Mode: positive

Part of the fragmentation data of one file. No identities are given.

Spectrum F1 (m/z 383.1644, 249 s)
strong (>30%): 383.1641

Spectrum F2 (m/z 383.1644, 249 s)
strong (>30%): 92.0272 383.1634

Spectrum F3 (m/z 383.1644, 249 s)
strong (>30%): 383.1639

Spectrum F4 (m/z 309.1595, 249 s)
strong (>30%): 101.0032 156.0442 170.9554 222.0915 309.1595
medium (5-30%): 188.9658

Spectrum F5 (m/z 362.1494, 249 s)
strong (>30%): 362.1498
medium (5-30%): 92.0294

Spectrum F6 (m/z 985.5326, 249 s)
strong (>30%): 540.2602 579.2664 945.5410 963.5511 964.5527 985.5327
medium (5-30%): 541.2627 581.2695 621.4341 765.4761 946.5400 947.5430 965.5535

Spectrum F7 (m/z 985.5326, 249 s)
strong (>30%): 92.0287 365.1044 985.5265

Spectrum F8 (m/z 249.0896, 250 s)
strong (>30%): 187.0018 188.9249 188.9974

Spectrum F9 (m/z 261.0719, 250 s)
strong (>30%): 261.0720

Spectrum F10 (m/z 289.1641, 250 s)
strong (>30%): 249.0896 289.1642

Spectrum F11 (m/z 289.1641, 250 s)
strong (>30%): 57.0705 127.1115

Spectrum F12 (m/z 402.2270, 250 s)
strong (>30%): 70.0656 402.2268
